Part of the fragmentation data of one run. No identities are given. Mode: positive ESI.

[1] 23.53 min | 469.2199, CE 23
78.0454 : 298, 87.9601 : 268, 96.9575 : 288, 190.1386 : 260,
393.9351 : 258, 394.9213 : 318, 469.2188 : 1000

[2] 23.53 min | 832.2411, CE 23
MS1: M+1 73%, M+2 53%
89.9417 : 93, 107.9669 : 109, 202.0887 : 178, 221.0843 : 126,
229.8288 : 93, 239.0945 : 190, 281.0508 : 133, 299.0619 : 206,
355.0702 : 1000, 359.0299 : 100, 415.0370 : 112, 429.0878 : 218,
468.7502 : 96, 662.1249 : 92

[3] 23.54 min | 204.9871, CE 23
62.0473 : 151, 204.9870 : 1000

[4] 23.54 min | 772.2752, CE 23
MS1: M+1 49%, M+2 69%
107.9670 : 1000, 144.8328 : 705, 453.6523 : 637, 717.5044 : 630

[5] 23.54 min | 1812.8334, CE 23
203.3250 : 872, 259.9516 : 849, 301.1613 : 777, 323.7822 : 751,
407.7647 : 775, 413.0679 : 709, 421.8216 : 729, 534.0989 : 1000,
607.4525 : 719, 1171.0245 : 874, 1176.0052 : 792, 1477.9362 : 818

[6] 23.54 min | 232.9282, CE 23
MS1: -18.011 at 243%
88.0281 : 658, 128.9641 : 634, 176.2023 : 817, 199.2226 : 661,
232.9286 : 1000

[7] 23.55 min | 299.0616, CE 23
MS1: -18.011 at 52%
92.8925 : 921, 236.0569 : 1000, 251.1134 : 987

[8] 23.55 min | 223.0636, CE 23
54.3157 : 136, 71.4330 : 141, 82.4921 : 169, 104.5311 : 121,
120.6873 : 145, 120.9711 : 140, 121.6330 : 143, 127.2458 : 166,
223.0638 : 1000

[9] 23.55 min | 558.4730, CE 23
66.3812 : 713, 67.5408 : 655, 77.5296 : 662, 79.1896 : 725,
110.3137 : 680, 151.4618 : 782, 190.2632 : 670, 202.0657 : 1000,
367.3736 : 689, 529.8524 : 723

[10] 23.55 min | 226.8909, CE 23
71.9359 : 623, 201.0705 : 710, 207.8840 : 659, 226.8907 : 1000

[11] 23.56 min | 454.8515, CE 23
52.9205 : 805, 59.7538 : 860, 88.2640 : 961, 133.0816 : 885,
148.6516 : 1000

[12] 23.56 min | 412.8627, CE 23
282.9039 : 1000, 300.1165 : 851, 300.9234 : 939, 380.1795 : 967

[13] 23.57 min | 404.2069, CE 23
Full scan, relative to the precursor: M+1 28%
100.0216 : 887, 104.9198 : 1000, 107.8529 : 873, 144.1405 : 880,
152.0315 : 949, 394.3637 : 935

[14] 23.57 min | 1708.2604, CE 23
164.8247 : 638, 202.0657 : 1000, 208.2641 : 656, 308.7960 : 664,
320.4979 : 647, 330.9132 : 581, 347.9412 : 765, 350.8406 : 710,
1118.0262 : 777

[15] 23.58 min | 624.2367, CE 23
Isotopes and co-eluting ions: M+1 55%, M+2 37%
84.9500 : 763, 221.0840 : 1000, 351.1690 : 676, 443.5234 : 737,
509.2480 : 691, 521.0723 : 802, 542.9853 : 700, 598.5566 : 746

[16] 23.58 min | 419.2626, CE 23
52.9292 : 887, 184.9872 : 1000, 246.2358 : 915, 389.8523 : 972

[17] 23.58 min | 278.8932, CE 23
63.6400 : 1000, 66.5737 : 980, 72.5657 : 988, 87.1452 : 858,
88.8178 : 919, 89.5865 : 999, 95.3210 : 915, 183.5160 : 902

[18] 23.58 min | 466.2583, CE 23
69.0117 : 832, 133.1069 : 872, 178.0785 : 1000, 210.9877 : 862,
296.9358 : 870, 375.3010 : 979, 412.2324 : 833

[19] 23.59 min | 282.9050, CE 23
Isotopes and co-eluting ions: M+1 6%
52.0756 : 912, 98.9383 : 904, 116.8768 : 929, 156.1206 : 1000,
232.9268 : 944

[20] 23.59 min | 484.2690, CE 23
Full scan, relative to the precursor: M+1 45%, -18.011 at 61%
85.9363 : 941, 96.0061 : 996, 154.9206 : 981, 179.0251 : 1000

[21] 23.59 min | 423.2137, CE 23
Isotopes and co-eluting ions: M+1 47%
59.9498 : 93, 125.0068 : 82, 152.8758 : 77, 179.0353 : 90,
247.8136 : 84, 323.8767 : 105, 353.8725 : 100, 423.2139 : 1000

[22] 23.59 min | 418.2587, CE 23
53.9541 : 789, 114.0087 : 877, 172.0677 : 894, 246.9329 : 1000,
336.7880 : 929

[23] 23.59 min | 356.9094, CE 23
69.8980 : 552, 71.0877 : 440, 115.8413 : 495, 287.0067 : 1000

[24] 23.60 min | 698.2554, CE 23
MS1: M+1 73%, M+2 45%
139.8159 : 427, 154.9379 : 395, 215.8563 : 411, 239.0951 : 479,
272.1902 : 442, 295.1025 : 1000, 369.1222 : 883, 518.8264 : 479,
538.8174 : 452, 611.0858 : 424

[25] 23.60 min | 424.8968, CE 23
81.0848 : 728, 96.9922 : 833, 126.1459 : 1000

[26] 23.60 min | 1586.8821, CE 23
272.1026 : 767, 291.1921 : 699, 367.3217 : 792, 418.9351 : 730,
466.4468 : 830, 484.4481 : 862, 489.3950 : 710, 544.0897 : 762,
1502.0142 : 1000

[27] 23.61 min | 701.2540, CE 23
84.0310 : 980, 365.6588 : 932, 392.8110 : 1000, 409.7248 : 992

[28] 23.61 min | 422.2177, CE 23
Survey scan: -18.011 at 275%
54.8702 : 896, 62.0700 : 720, 77.6260 : 770, 83.8408 : 820,
101.5345 : 724, 102.5957 : 767, 109.9487 : 698, 120.7400 : 875,
137.4020 : 726, 198.4165 : 890, 229.6620 : 733, 286.8684 : 719,
294.5580 : 1000

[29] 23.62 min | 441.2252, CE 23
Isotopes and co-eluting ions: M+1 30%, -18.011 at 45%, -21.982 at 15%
122.1282 : 39, 125.0387 : 41, 148.0631 : 39, 258.1748 : 40,
270.7177 : 38, 333.2864 : 44, 441.2242 : 1000

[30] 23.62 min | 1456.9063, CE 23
202.0887 : 1000, 364.8210 : 639, 379.1930 : 613, 415.2286 : 568,
437.1735 : 627, 491.4910 : 642, 616.7988 : 665, 904.0474 : 708

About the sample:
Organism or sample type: Homo sapiens
Acquired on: Thermo Orbitrap Exploris 240
Study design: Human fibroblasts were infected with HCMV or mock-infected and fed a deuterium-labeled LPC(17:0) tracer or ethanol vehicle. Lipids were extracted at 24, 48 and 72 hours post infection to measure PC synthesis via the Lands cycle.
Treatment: mock infection
Strain: HFF-hTERT fibroblasts
Time: 48 hours post infection
Material: cultured fibroblast cells
Run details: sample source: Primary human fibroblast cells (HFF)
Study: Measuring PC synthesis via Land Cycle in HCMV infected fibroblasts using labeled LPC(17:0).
